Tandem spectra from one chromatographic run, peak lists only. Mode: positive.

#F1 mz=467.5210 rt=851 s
m/z	RA
133.0074	247
174.9295	241
213.0026	269
239.0160	237
283.0934	579
284.1269	238
299.1997	426
300.1674	366
309.0532	246
327.0821	339
328.0533	236
338.1357	530
339.2287	478
347.1660	263
355.0421	286
377.2254	240
383.7413	256
384.2924	380
423.2849	661
427.2476	267
433.2958	348
444.6784	275
445.6718	310
448.2663	999
448.3943	304
449.0927	310
449.2560	249
451.3263	456

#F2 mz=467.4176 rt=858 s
m/z	RA
155.0841	154
197.1003	162
248.0857	214
283.1217	626
317.0978	166
327.0555	151
337.1253	363
338.1943	191
339.1516	187
341.1534	171
353.1205	146
355.0230	176
366.3346	167
369.1473	154
389.1007	225
391.2689	330
405.2271	370
421.2293	563
423.1601	681
425.9994	171
427.1071	339
437.1504	161
444.9551	200
447.3939	152
448.4532	597
449.3758	999
451.0662	501
451.2416	161

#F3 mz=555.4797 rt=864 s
m/z	RA
254.1781	162
281.1803	107
282.2106	139
287.3314	219
298.2037	430
299.1362	209
300.2766	999
405.1355	130
423.2821	226
441.2330	126
451.1444	400
467.2016	289
493.1780	166
495.2725	186
499.2869	123
510.3686	118
510.9454	130
511.1738	443
512.3225	136
520.6160	313
521.0574	117
521.4636	165
526.9395	195
536.0859	189
537.2614	243
538.4716	780
539.3743	183
553.5161	165

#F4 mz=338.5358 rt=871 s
m/z	RA
111.1066	69
121.0898	73
123.1059	84
125.0895	29
135.1190	82
149.0799	146
151.1196	30
153.0890	39
163.1164	97
170.0881	28
177.0990	75
191.1324	87
205.2350	58
209.1949	45
219.1820	36
226.1831	36
233.1718	38
238.2734	27
240.1640	89
247.3085	83
251.3085	34
254.2321	69
268.2415	76
282.2939	74
303.3137	952
304.2744	225
321.2847	999
322.3798	176

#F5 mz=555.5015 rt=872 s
m/z	RA
192.8356	115
242.9595	134
256.3031	271
298.2409	200
311.3867	217
316.9594	170
327.0331	305
347.3344	126
379.2333	201
390.3032	173
409.3341	104
423.1338	139
449.1439	423
450.1159	201
467.9616	107
493.1357	115
509.3039	110
510.5222	182
511.2112	999
512.0793	147
512.3143	403
534.4596	162
536.6165	106
537.3655	122
538.3110	126
538.5693	221
539.3358	140
544.4904	179

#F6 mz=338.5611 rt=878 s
m/z	RA
107.0659	29
111.1253	98
121.1471	62
123.1579	58
135.1590	40
137.0794	91
139.1263	29
149.0700	146
153.1057	44
163.1375	103
177.0662	44
184.1461	26
191.0968	34
195.1401	26
203.2069	37
205.1611	76
212.1860	58
223.0817	44
226.1199	75
233.2368	63
240.1664	95
254.2646	51
268.2326	30
282.3127	29
303.2692	999
304.3013	247
321.2939	874
322.2453	139

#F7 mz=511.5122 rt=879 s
m/z	RA
178.0434	224
182.0529	182
256.2391	195
283.1773	685
284.1038	322
285.2078	180
298.3656	468
301.1375	290
304.1469	357
327.1776	336
332.3344	192
339.1769	416
370.2718	204
405.1069	455
421.1468	314
423.1346	174
449.1605	655
453.5243	221
464.9000	217
466.2325	371
467.0798	999
467.2944	309
468.2383	231
484.3032	197
492.3657	681
493.2426	264
495.3159	265
497.3035	253

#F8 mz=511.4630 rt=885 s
m/z	RA
223.1780	132
283.1802	451
283.9902	127
327.1654	191
341.1347	148
345.1476	135
360.9305	236
370.1205	146
405.1238	246
413.2300	145
423.2581	389
425.2732	261
447.2717	119
449.1699	332
450.2206	237
457.1011	183
459.0985	163
466.3077	148
467.1682	999
468.1620	208
469.2019	327
475.0845	158
490.3030	202
491.5064	438
492.2744	185
492.4840	138
493.2707	225
495.2094	345

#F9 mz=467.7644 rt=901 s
m/z	RA
133.0481	245
202.9593	260
239.1250	999
242.0506	554
299.1743	302
300.2634	287
311.1088	337
314.1469	241
317.1052	345
327.1265	338
335.0850	226
337.1185	457
339.2070	335
342.0530	452
360.9911	307
368.7729	232
370.2097	354
379.1324	301
405.1723	536
406.3340	225
407.2093	287
411.7407	265
412.2411	259
421.2102	522
423.1829	960
425.1159	270
444.7605	292
447.3985	227

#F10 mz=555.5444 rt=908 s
m/z	RA
217.0548	54
258.9366	62
273.9905	89
317.0219	110
327.0544	237
405.1727	147
423.1228	189
449.1507	59
467.1879	261
468.1718	135
485.1781	67
490.4280	46
493.1202	73
493.2681	87
494.1560	49
494.3044	57
503.3673	62
509.3768	133
511.2375	999
512.1722	98
517.3204	52
521.4579	183
535.3434	76
537.2751	88
538.2673	85
538.5319	66
539.3313	49
553.4064	69

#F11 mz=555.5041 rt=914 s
m/z	RA
193.1470	79
256.9703	70
258.1158	81
301.1057	102
302.9594	84
303.1839	79
327.1706	87
332.1296	76
361.0218	73
371.0491	118
372.4299	152
379.2029	67
405.1033	157
421.3932	105
423.1501	113
449.1869	139
457.3658	81
467.0632	117
469.1019	69
493.1803	87
503.0876	97
511.1969	999
512.2706	165
513.1755	91
521.3033	99
536.5200	147
537.2128	112
553.3353	174

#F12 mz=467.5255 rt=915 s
m/z	RA
133.0846	124
188.7879	187
203.1416	206
239.1466	683
259.1335	139
266.2408	139
283.0579	326
299.2092	285
310.9587	185
317.3206	208
335.7104	183
337.1461	419
338.2650	243
355.0683	195
379.1746	200
391.2687	139
411.1801	125
415.3633	340
419.3116	173
421.2737	291
422.4904	126
423.1896	999
424.4597	126
433.2662	316
446.2803	126
447.3584	219
449.1697	174
451.3202	357

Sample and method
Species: Fungi
Acquired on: amaZon X
Preparation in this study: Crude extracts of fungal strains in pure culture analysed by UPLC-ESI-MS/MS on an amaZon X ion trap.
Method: UPLC-ESI-MS/MS, amaZon X
Material: crude extract of pure fungal culture
Setting: root endosphere isolate
Study: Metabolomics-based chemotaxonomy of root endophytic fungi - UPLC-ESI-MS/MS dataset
